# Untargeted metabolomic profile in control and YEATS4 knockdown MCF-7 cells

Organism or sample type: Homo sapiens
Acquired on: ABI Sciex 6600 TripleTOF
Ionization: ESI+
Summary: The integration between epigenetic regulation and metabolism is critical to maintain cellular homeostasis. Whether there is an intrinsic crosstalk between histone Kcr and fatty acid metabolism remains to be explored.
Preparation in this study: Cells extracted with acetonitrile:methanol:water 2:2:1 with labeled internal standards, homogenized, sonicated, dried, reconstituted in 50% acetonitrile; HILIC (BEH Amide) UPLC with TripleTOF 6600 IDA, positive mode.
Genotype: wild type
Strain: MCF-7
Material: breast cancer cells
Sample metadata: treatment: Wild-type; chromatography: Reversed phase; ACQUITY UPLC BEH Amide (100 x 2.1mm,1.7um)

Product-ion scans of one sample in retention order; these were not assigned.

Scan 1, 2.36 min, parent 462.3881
(60.0817 6)
(71.0761 6)
(73.0469 13)
(86.0976 13)
(93.0690 6)
(108.0829 6)
(117.0757 6)
(118.9766 6)
(125.0034 25)
(147.0729 13)
(184.0814 100)
(227.1835 13)
(341.0382 25)
(462.3897 87)

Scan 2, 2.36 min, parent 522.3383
(86.0950 5)
(125.0034 7)
(184.0776 100)
(187.0526 2)
(212.0365 2)
(272.0521 2)
(290.9531 2)
(324.8025 2)
(339.2627 2)
(341.0045 2)
(363.6965 2)
(381.3234 5)
(462.4049 7)
(505.2392 5)

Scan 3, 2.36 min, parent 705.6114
(86.0989 2)
(184.0795 100)
(185.0838 10)

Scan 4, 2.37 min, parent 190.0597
(57.9902 20)
(58.9973 100)
(69.0762 20)
(77.9987 20)
(86.0650 40)
(86.9906 60)
(98.0668 60)
(99.0322 20)
(103.0254 20)
(117.0605 20)
(118.0617 20)
(120.0490 20)
(126.0394 40)
(130.0724 20)

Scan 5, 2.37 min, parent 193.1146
(42.0333 7)
(54.0339 7)
(59.0513 10)
(80.0526 7)
(81.0478 31)
(95.0631 7)
(107.0626 13)
(110.0717 7)
(116.0728 7)
(117.0484 7)
(122.0731 100)
(134.0729 10)
(175.1022 16)
(193.1133 20)

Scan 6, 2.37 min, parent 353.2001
(81.0465 5)
(105.0508 5)
(122.0777 5)
(135.1262 5)
(162.1349 10)
(175.0967 5)
(176.0725 5)
(184.0891 5)
(188.0785 10)
(194.7788 5)
(196.0302 5)
(207.8377 5)
(263.2078 10)
(275.2208 100)

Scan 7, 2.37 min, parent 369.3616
(60.0839 12)
(83.0527 24)
(100.0797 65)
(110.8797 12)
(178.1204 12)
(213.2251 12)
(223.9583 12)
(249.1770 12)
(275.2231 24)
(279.1892 12)
(291.1785 24)
(301.1157 12)
(304.1154 12)
(310.2833 100)

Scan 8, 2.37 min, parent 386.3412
(57.0724 3)
(60.0839 7)
(73.0674 3)
(85.0303 100)
(117.0727 3)
(136.0672 10)
(144.1139 3)
(184.9462 7)
(216.0210 3)
(225.2304 3)
(310.2882 10)
(327.2741 7)
(369.3655 7)
(386.3455 23)

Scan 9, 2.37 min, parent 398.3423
(60.0795 13)
(67.0542 2)
(81.0705 2)
(83.0873 3)
(85.0316 100)
(97.1047 3)
(121.1045 4)
(123.1203 3)
(135.1197 3)
(144.1038 4)
(219.2199 2)
(237.2268 5)
(339.2601 5)
(398.3402 61)

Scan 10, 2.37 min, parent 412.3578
(57.0702 5)
(60.0817 5)
(69.0715 5)
(85.0290 100)
(121.1061 5)
(144.1004 5)
(166.2134 5)
(219.2137 5)
(251.2400 5)
(269.2569 8)
(315.0969 5)
(353.2872 10)
(398.3430 33)
(412.3626 44)

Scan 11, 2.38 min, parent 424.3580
(60.0817 12)
(67.0576 5)
(83.0899 10)
(85.0303 100)
(119.0900 5)
(133.1032 5)
(144.1088 7)
(157.0538 5)
(181.1681 5)
(245.2329 5)
(255.1714 5)
(283.1978 5)
(412.3541 7)
(424.3606 59)

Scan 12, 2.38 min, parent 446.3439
(55.0563 9)
(60.0828 19)
(67.0599 9)
(81.0718 19)
(83.0860 19)
(85.0303 47)
(93.0690 19)
(95.0823 19)
(107.0931 19)
(109.1037 28)
(157.0556 19)
(173.1384 19)
(424.3520 47)
(446.3396 100)

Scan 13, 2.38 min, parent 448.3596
(60.0795 33)
(67.0576 8)
(78.9399 8)
(85.0303 41)
(95.0878 8)
(107.0960 8)
(109.1081 16)
(121.1061 8)
(129.0662 8)
(131.0810 8)
(144.1088 16)
(389.2820 25)
(446.3485 25)
(448.3578 100)

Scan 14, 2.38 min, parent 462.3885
(48.0162 5)
(60.0871 5)
(73.0505 5)
(86.0989 9)
(125.0034 5)
(146.0980 5)
(147.0491 5)
(184.0814 63)
(202.1535 5)
(341.0304 36)
(359.0399 9)
(429.1015 9)
(448.3727 9)
(462.3928 100)

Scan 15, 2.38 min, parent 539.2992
(53.0600 6)
(86.1002 6)
(99.9672 6)
(104.1296 6)
(108.8425 6)
(125.0018 6)
(155.0139 12)
(184.0814 100)
(185.0858 19)
(251.1732 12)
(283.0748 12)
(385.2965 12)
(418.0556 12)
(462.3837 25)

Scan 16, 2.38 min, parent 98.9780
(42.0351 9)
(43.0203 18)
(44.0533 9)
(46.0711 8)
(53.0396 9)
(54.0349 27)
(54.9906 27)
(56.9663 9)
(69.0493 9)
(71.0595 18)
(71.9532 27)
(76.9374 9)
(81.0465 100)
(82.0326 45)

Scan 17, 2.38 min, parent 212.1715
(45.0344 100)
(57.0342 100)
(67.0530 50)
(68.0464 50)
(94.0655 50)
(95.0768 50)
(99.0518 50)
(119.0640 100)
(123.0704 100)
(124.0937 50)
(125.0034 50)
(131.9707 50)
(133.0902 50)
(155.0787 100)

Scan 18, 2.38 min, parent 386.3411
(49.9449 4)
(57.0713 8)
(60.0817 8)
(71.0880 4)
(72.0307 4)
(79.8930 4)
(80.1130 4)
(83.0924 4)
(85.0290 100)
(95.0905 4)
(136.0688 8)
(144.1156 8)
(327.2741 8)
(386.3400 22)

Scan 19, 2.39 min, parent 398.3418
(60.0828 13)
(85.0316 100)
(144.1038 3)
(219.2200 2)
(237.2289 3)
(339.2601 8)
(398.3430 39)

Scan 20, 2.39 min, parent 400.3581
(60.0806 7)
(85.0303 100)
(144.1071 3)
(239.2419 4)
(341.2822 8)
(398.3430 2)
(400.3567 40)

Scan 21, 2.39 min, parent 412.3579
(60.0817 17)
(85.0303 100)
(144.1088 4)
(151.0536 4)
(210.0928 4)
(233.2370 4)
(239.2506 4)
(251.2333 4)
(269.2546 6)
(305.1285 4)
(341.2848 11)
(353.2820 18)
(400.3623 64)
(412.3598 43)

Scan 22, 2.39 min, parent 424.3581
(60.0817 24)
(69.0704 10)
(81.0705 10)
(83.0886 7)
(85.0303 87)
(95.0878 7)
(97.1019 7)
(109.1037 7)
(119.0885 7)
(144.1055 7)
(157.0556 7)
(245.2329 14)
(412.3569 17)
(424.3578 100)

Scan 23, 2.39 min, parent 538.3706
(70.0620 2)
(147.0695 6)
(167.1660 4)
(184.0776 100)
(223.0863 6)
(281.0639 8)
(282.0590 4)
(283.0583 10)
(341.0252 4)
(343.0265 6)
(367.3264 4)
(417.0419 10)
(424.3491 10)
(505.1255 10)

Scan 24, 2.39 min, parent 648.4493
(86.1015 4)
(121.1030 4)
(184.0795 100)
(538.4207 6)
(648.4520 57)

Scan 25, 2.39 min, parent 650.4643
(45.9977 2)
(61.8892 2)
(86.0989 8)
(104.1124 2)
(184.0795 100)
(185.0915 2)
(186.0871 4)
(213.0056 2)
(260.7738 2)
(271.0216 2)
(313.2884 2)
(367.6955 2)
(648.4556 6)
(650.4684 83)

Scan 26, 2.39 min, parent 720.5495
(42.0069 6)
(43.9256 3)
(86.0950 3)
(104.0521 3)
(125.0018 3)
(137.9128 3)
(152.8136 3)
(157.9798 3)
(184.0795 100)
(185.0820 3)
(579.4981 6)
(650.4648 23)
(702.5400 11)
(720.5565 47)

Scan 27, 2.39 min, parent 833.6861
(82.9465 3)
(86.0989 6)
(167.9155 3)
(171.8206 3)
(184.0795 100)
(186.0641 3)
(208.1985 3)
(229.1705 3)
(331.1321 6)
(702.5437 6)
(720.5527 13)
(774.5931 6)
(815.6087 6)
(833.6846 76)

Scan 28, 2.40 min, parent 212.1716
(51.0786 100)
(59.0135 100)
(62.9172 100)
(83.0873 100)
(85.0511 100)
(89.0620 100)
(108.1238 100)
(111.0529 100)
(112.0846 100)
(122.0343 100)
(125.1417 100)
(131.0761 100)
(134.0599 100)
(166.1211 100)

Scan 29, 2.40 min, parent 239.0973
(41.0397 20)
(81.0490 20)
(82.0287 20)
(84.0496 20)
(94.9960 20)
(98.9777 100)
(110.0393 20)
(120.0382 20)
(121.0999 20)
(123.0642 20)
(125.0836 20)
(126.0631 20)
(136.0295 40)
(239.0985 40)

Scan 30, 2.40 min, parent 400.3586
(60.0817 14)
(85.0303 100)
(144.1055 4)
(239.2463 4)
(341.2796 9)
(400.3595 44)

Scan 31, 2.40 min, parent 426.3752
(60.0817 11)
(85.0303 100)
(144.1071 3)
(265.2638 2)
(367.2995 6)
(400.3595 4)
(426.3751 95)

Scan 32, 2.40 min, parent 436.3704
(60.0817 6)
(69.0704 2)
(85.0316 35)
(86.0989 4)
(125.0066 4)
(144.1055 6)
(149.1390 3)
(184.0776 13)
(247.2552 3)
(283.2120 3)
(297.2119 4)
(367.2995 7)
(426.3751 100)
(436.3693 20)

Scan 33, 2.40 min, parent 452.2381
(56.0461 3)
(85.0316 6)
(86.0989 6)
(98.0598 6)
(101.0733 6)
(104.0564 6)
(120.0829 100)
(146.0708 9)
(152.0692 6)
(174.0587 6)
(233.1770 9)
(279.1751 21)
(280.2681 9)
(436.3722 14)

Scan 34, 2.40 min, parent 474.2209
(41.9076 10)
(85.0329 10)
(103.9690 10)
(120.0844 51)
(123.9779 10)
(144.1139 10)
(157.8174 10)
(162.8533 10)
(174.0568 21)
(195.0025 10)
(201.0261 10)
(211.1779 10)
(285.2496 21)
(361.1334 100)

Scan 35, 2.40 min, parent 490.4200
(55.9294 5)
(76.9116 5)
(77.8896 5)
(86.0963 11)
(116.9724 5)
(120.0536 5)
(125.0034 5)
(169.1306 5)
(184.0853 11)
(190.0108 11)
(314.1447 11)
(361.1281 11)
(474.2201 16)
(490.4203 100)

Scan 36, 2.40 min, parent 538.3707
(86.0937 3)
(147.0764 3)
(184.0795 100)
(223.0695 3)
(281.0615 8)
(282.0638 6)
(283.0583 19)
(343.0447 3)
(416.0437 3)
(417.0505 8)
(445.0341 3)
(490.4266 6)
(505.1286 5)

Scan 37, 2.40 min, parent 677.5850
(86.0950 3)
(184.0776 100)
(185.0820 3)
(283.0607 3)
(538.4435 3)

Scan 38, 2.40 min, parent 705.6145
(125.0050 2)
(184.0815 100)
(185.0858 6)
(677.4675 4)

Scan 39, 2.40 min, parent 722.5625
(45.0222 2)
(65.0100 2)
(84.8788 2)
(99.0756 2)
(138.0613 2)
(159.1336 2)
(184.0776 100)
(185.0896 2)
(196.8319 2)
(468.3289 4)
(496.3703 9)
(590.9827 4)
(705.5418 16)
(722.5685 88)

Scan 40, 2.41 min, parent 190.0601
(43.0010 7)
(58.0683 14)
(58.9983 36)
(60.9607 7)
(70.0349 7)
(86.0624 100)
(86.9958 7)
(98.0639 22)
(101.0097 7)
(104.9932 7)
(118.0494 7)
(121.0071 7)
(126.0410 22)
(145.0754 14)

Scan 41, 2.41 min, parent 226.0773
(42.0342 67)
(43.0553 33)
(54.9156 33)
(57.0734 67)
(65.0406 33)
(70.0679 33)
(79.0523 67)
(99.0601 67)
(101.9512 67)
(107.0509 100)
(118.0677 67)
(120.0597 67)
(123.0595 100)
(175.0650 67)

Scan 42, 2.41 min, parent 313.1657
(55.0542 7)
(69.0376 7)
(76.0402 7)
(86.0963 7)
(91.0612 7)
(93.0744 7)
(95.0878 7)
(103.0582 15)
(119.0762 7)
(120.0844 100)
(125.9038 7)
(136.0622 46)
(149.0291 15)
(152.0380 7)

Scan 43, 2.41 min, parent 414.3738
(57.0341 2)
(60.0828 11)
(85.0316 100)
(86.0350 2)
(109.1036 2)
(120.0844 2)
(136.0688 2)
(144.1054 5)
(271.2830 2)
(355.2975 16)
(414.3712 83)

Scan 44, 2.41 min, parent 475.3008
(57.0734 9)
(85.0303 35)
(98.9860 9)
(109.1066 9)
(110.8767 9)
(122.0746 9)
(135.1245 17)
(136.9999 17)
(144.1054 9)
(155.0174 17)
(339.2962 17)
(355.3081 17)
(414.3712 100)
(419.2862 17)

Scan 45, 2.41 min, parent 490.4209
(59.0469 6)
(71.0761 6)
(86.0976 12)
(95.0905 6)
(125.0034 18)
(129.8273 6)
(131.0745 6)
(184.0757 12)
(190.1192 6)
(212.8968 6)
(249.2014 6)
(458.2768 12)
(485.7164 12)
(490.4202 100)

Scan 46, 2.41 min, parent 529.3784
(122.0746 100)
(408.3086 14)
(529.3769 3)

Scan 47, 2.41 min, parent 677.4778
(122.0746 19)
(184.0795 100)
(185.0800 4)
(408.3029 15)
(529.4092 4)
(677.4855 30)

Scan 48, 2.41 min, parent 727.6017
(146.9673 16)
(177.1089 33)
(184.0833 100)
(188.8907 16)
(189.1767 16)
(193.1991 16)
(226.7557 16)
(308.8441 16)
(318.2780 16)
(444.8769 16)
(450.1837 16)
(544.5457 16)
(668.5386 81)
(677.5038 81)

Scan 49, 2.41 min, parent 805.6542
(157.0925 6)
(169.1323 6)
(170.1024 6)
(184.0776 100)
(221.8349 6)
(229.8858 6)
(301.3669 6)
(302.9841 6)
(360.6501 6)
(381.1614 6)
(425.7310 6)
(668.5531 11)
(727.6166 28)
(805.6451 89)

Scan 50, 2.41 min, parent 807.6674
(70.0549 5)
(113.8382 5)
(184.0814 100)
(185.0876 10)
(409.3316 5)
(447.7152 5)
(471.2285 5)
(532.2618 5)
(570.8997 5)
(637.8700 5)
(640.1792 10)
(771.5488 10)
(805.6611 24)
(807.6689 46)

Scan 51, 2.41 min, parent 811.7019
(41.9104 6)
(50.9160 6)
(120.9190 6)
(173.0958 6)
(184.0757 100)
(225.9396 6)
(262.0780 6)
(280.0374 6)
(670.5787 11)
(726.5328 28)
(749.7700 11)
(793.6989 11)
(807.6489 22)
(811.7039 89)

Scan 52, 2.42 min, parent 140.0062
(42.0223 7)
(43.0222 7)
(54.0380 13)
(54.9874 61)
(56.9673 20)
(61.9589 7)
(67.0380 7)
(68.0139 13)
(71.0607 7)
(71.9580 27)
(81.0503 13)
(94.0409 7)
(98.0765 13)
(98.9776 100)

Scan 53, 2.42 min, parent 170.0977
(56.0503 7)
(81.0477 7)
(82.0542 6)
(83.0630 53)
(93.0473 31)
(107.0524 2)
(110.0761 100)
(134.0631 3)
(153.0464 2)

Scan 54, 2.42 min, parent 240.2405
(45.0325 20)
(56.0492 20)
(69.0213 20)
(71.0891 40)
(73.0277 20)
(81.0465 20)
(82.8735 20)
(83.0604 80)
(93.0487 20)
(97.9944 20)
(98.9790 60)
(110.0732 100)
(112.0816 40)
(152.0674 40)

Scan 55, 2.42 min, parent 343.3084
(70.0667 4)
(71.0868 4)
(109.1036 4)
(183.1863 5)
(240.2406 100)

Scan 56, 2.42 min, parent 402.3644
(41.0118 2)
(58.0672 4)
(60.0806 10)
(61.0880 4)
(71.0856 4)
(85.0316 100)
(86.0350 33)
(87.0364 8)
(96.0894 4)
(100.0417 4)
(127.1558 4)
(240.2472 10)
(343.2919 11)
(402.3640 48)

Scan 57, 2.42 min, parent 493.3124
(69.9902 16)
(85.0277 48)
(86.0324 32)
(93.9074 16)
(95.0891 32)
(97.1019 32)
(109.0802 16)
(117.8510 16)
(149.1304 16)
(155.0121 48)
(265.2568 32)
(339.2936 100)
(402.3640 79)
(475.3070 32)

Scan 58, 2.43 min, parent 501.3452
(50.0194 3)
(57.0681 3)
(66.9391 3)
(81.0452 8)
(89.0620 3)
(122.0746 100)
(245.7569 3)
(255.9689 3)
(256.2028 3)
(298.8714 3)
(306.9945 3)
(339.2962 5)
(380.2784 32)
(501.3484 8)

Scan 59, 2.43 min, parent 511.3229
(52.0554 5)
(69.0750 5)
(81.0440 5)
(85.0329 5)
(103.9432 5)
(122.0777 20)
(155.0156 15)
(184.0776 15)
(185.0704 10)
(247.0651 10)
(339.3014 100)
(453.3531 10)
(475.2978 10)
(489.6953 10)

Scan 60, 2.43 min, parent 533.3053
(89.0063 40)
(109.1022 20)
(122.0451 20)
(127.0718 20)
(128.9736 20)
(138.0184 20)
(143.0210 60)
(144.0211 40)
(176.9986 40)
(195.0103 80)
(331.2650 40)
(339.3040 100)
(441.2472 40)
(511.4844 40)

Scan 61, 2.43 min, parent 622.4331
(54.9562 3)
(78.0335 3)
(86.0989 6)
(104.1109 3)
(143.1773 3)
(184.0795 100)
(286.0357 3)
(298.1357 3)
(306.2980 3)
(330.2197 3)
(349.6643 3)
(533.2999 6)
(533.4362 6)
(622.4393 48)

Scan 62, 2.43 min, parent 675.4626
(104.1123 6)
(156.9692 6)
(184.0833 100)
(282.8998 6)
(314.7053 6)
(356.9392 6)
(482.5531 5)
(534.3877 6)
(616.5767 6)
(620.2533 6)
(622.4463 12)
(634.7361 6)
(649.4685 6)
(675.4642 55)

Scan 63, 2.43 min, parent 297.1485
(57.0288 33)
(60.0446 67)
(70.9754 33)
(73.0505 33)
(81.0465 67)
(97.0991 33)
(112.0875 33)
(122.0761 100)
(123.0859 67)
(124.0874 67)
(176.0798 67)
(181.1169 100)
(201.1675 67)
(238.1171 67)

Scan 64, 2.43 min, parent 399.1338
(60.0838 18)
(85.0303 100)
(86.0350 19)
(129.0566 3)
(144.1104 3)
(237.2266 3)
(238.2342 3)
(256.1712 3)
(340.2728 8)

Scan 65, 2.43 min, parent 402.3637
(60.0817 23)
(61.0847 5)
(71.0903 5)
(72.0891 5)
(85.0303 100)
(86.0311 28)
(87.0325 36)
(129.0598 5)
(144.1054 5)
(145.1075 5)
(179.0255 5)
(240.2428 11)
(343.2893 26)
(399.3420 21)

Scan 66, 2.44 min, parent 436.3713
(60.0827 3)
(71.0749 3)
(85.0251 2)
(86.1015 14)
(88.0634 1)
(94.0096 1)
(95.0877 1)
(125.0002 17)
(127.0037 1)
(166.0684 1)
(184.0794 15)
(191.0524 1)
(402.3724 5)
(436.3690 100)

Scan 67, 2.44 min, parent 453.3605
(60.0795 8)
(78.0422 8)
(86.1002 8)
(93.0717 8)
(125.0112 8)
(126.0094 15)
(136.0671 8)
(137.0706 15)
(147.0831 8)
(184.0813 15)
(322.2568 15)
(435.3538 68)
(436.3807 100)
(453.3589 49)

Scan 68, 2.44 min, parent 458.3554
(81.0718 14)
(86.0963 29)
(106.8605 14)
(120.0890 14)
(125.0018 14)
(136.1655 14)
(146.9894 14)
(152.1437 14)
(155.9514 14)
(161.2038 14)
(184.0813 29)
(399.2774 100)
(435.3538 43)
(453.3530 29)

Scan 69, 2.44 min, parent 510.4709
(71.0891 12)
(85.0316 23)
(86.1080 12)
(109.1066 12)
(124.9672 12)
(184.0737 76)
(198.0898 12)
(198.7985 12)
(204.8157 23)
(218.1765 12)
(234.0167 12)
(339.3014 23)
(458.3489 23)
(510.4741 100)

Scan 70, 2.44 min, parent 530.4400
(60.0806 6)
(67.0587 6)
(81.0718 12)
(82.9119 6)
(85.0277 17)
(86.0976 6)
(120.9684 12)
(122.0746 61)
(123.0797 44)
(169.0135 12)
(184.0737 17)
(409.3145 23)
(471.3017 29)
(530.4476 100)

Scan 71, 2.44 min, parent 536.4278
(73.0505 8)
(104.1109 15)
(147.0695 23)
(181.0299 8)
(184.0794 79)
(221.0924 12)
(223.0736 8)
(281.0637 87)
(299.0803 8)
(341.0328 15)
(415.0494 35)
(503.1341 15)
(530.4444 15)
(536.4265 100)

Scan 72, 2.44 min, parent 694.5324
(41.0262 8)
(104.1137 8)
(147.0712 8)
(184.0794 100)
(186.0486 8)
(281.0732 17)
(287.7305 8)
(293.3262 8)
(323.8178 8)
(352.1073 8)
(357.0188 8)
(369.2411 8)
(468.3347 17)
(536.4297 34)

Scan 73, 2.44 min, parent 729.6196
(80.0563 4)
(86.0950 4)
(130.1092 4)
(130.9667 4)
(134.0826 4)
(159.8737 4)
(162.1241 4)
(184.0775 100)
(236.8999 4)
(271.9176 4)
(303.9487 4)
(670.5458 8)
(694.5425 16)
(729.6232 28)

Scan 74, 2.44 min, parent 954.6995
(74.9230 25)
(121.0565 25)
(161.1824 25)
(184.0775 100)
(191.0330 25)
(196.9698 50)
(362.9784 25)
(490.9680 25)
(511.3858 25)
(516.2247 25)
(577.4156 25)
(588.4330 25)
(729.6232 50)
(823.6027 75)

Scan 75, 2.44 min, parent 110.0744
(40.9497 29)
(41.9040 29)
(42.0360 33)
(48.0152 29)
(49.0107 33)
(56.0482 100)
(57.0734 33)
(59.9347 33)
(66.0361 67)
(67.0461 33)
(69.0446 33)
(81.0541 33)
(83.0668 100)
(93.0446 67)

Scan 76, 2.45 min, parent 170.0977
(56.0503 5)
(81.0465 5)
(82.0567 5)
(83.0616 61)
(93.0473 27)
(110.0731 100)
(153.0499 2)

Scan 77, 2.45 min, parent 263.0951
(58.9973 9)
(86.0063 69)
(86.9918 4)
(100.0262 9)
(110.0731 13)
(117.0590 4)
(118.0692 9)
(130.0676 22)
(132.0158 100)
(144.0851 5)
(158.0875 20)
(173.0366 5)
(174.0437 74)
(176.0593 11)

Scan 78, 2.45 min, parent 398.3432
(60.0817 9)
(69.0703 2)
(85.0303 100)
(144.1104 3)
(237.2288 2)
(339.2625 5)
(398.3456 39)

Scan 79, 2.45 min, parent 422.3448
(60.0817 5)
(69.0738 5)
(85.0290 100)
(86.1002 5)
(110.0746 5)
(123.1234 5)
(124.9986 5)
(144.1087 5)
(179.1101 9)
(219.2198 12)
(283.2071 7)
(339.2574 19)
(398.3428 81)
(422.3450 29)

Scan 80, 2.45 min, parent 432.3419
(45.0325 9)
(71.8841 9)
(74.9424 9)
(85.0264 9)
(86.0963 27)
(125.0033 18)
(133.0966 9)
(136.0671 18)
(144.9975 9)
(184.0833 18)
(198.0363 9)
(291.1855 9)
(422.3450 27)
(432.3388 100)

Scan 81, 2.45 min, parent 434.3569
(60.0827 8)
(69.0715 1)
(71.0737 2)
(86.0963 25)
(125.0033 29)
(166.0684 2)
(184.0775 31)
(434.3545 100)

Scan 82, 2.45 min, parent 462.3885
(60.0838 5)
(71.0773 2)
(73.0481 2)
(85.0212 2)
(86.1015 12)
(98.9860 5)
(125.0065 16)
(136.0622 7)
(184.0756 42)
(228.1864 5)
(341.0302 10)
(377.8349 5)
(434.3603 56)
(462.3895 100)

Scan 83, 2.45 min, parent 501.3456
(122.0746 100)
(184.0833 3)
(380.2784 16)
(462.3774 10)

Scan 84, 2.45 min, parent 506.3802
(55.0281 8)
(58.0040 8)
(76.0071 8)
(85.0147 8)
(86.1028 8)
(104.1123 41)
(109.1036 8)
(122.0746 16)
(126.0126 8)
(135.1229 8)
(152.9404 8)
(240.1056 16)
(380.2784 25)
(506.3768 100)

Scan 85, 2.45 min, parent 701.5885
(184.0794 100)
(683.5823 2)
(701.5789 14)

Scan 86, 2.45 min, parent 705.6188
(125.0049 2)
(184.0794 100)
(185.0799 5)
(701.5826 4)
(705.6086 21)

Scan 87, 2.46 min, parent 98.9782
(42.0396 16)
(43.0221 16)
(44.9665 14)
(48.0542 14)
(54.0349 65)
(54.9874 49)
(55.9640 16)
(56.9694 33)
(58.0715 33)
(62.9517 16)
(70.0549 16)
(71.9543 49)
(81.0490 100)
(82.0299 49)

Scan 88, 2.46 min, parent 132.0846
(41.0397 40)
(43.0553 40)
(44.0542 40)
(57.0585 20)
(58.9897 20)
(62.9317 80)
(69.0750 40)
(70.0561 20)
(77.0434 40)
(86.0988 40)
(104.0549 40)
(115.0589 40)
(117.0604 100)
(132.0852 40)

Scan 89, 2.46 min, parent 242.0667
(53.0436 2)
(70.0690 5)
(79.0010 2)
(94.0695 2)
(98.0235 2)
(98.9790 7)
(99.9812 5)
(101.9454 2)
(118.0692 13)
(119.0746 15)
(124.1359 2)
(125.0426 2)
(132.1062 2)
(154.0477 100)

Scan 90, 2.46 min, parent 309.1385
(43.9628 5)
(59.0609 14)
(80.9516 10)
(87.0285 10)
(91.0544 19)
(98.9776 10)
(100.0430 19)
(128.0574 100)
(136.0638 24)
(146.0706 14)
(154.0424 14)
(174.0622 59)
(177.1125 10)
(263.1368 14)

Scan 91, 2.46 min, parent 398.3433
(60.0816 11)
(85.0302 100)
(144.1053 4)
(237.2287 3)
(339.2675 4)
(398.3426 39)
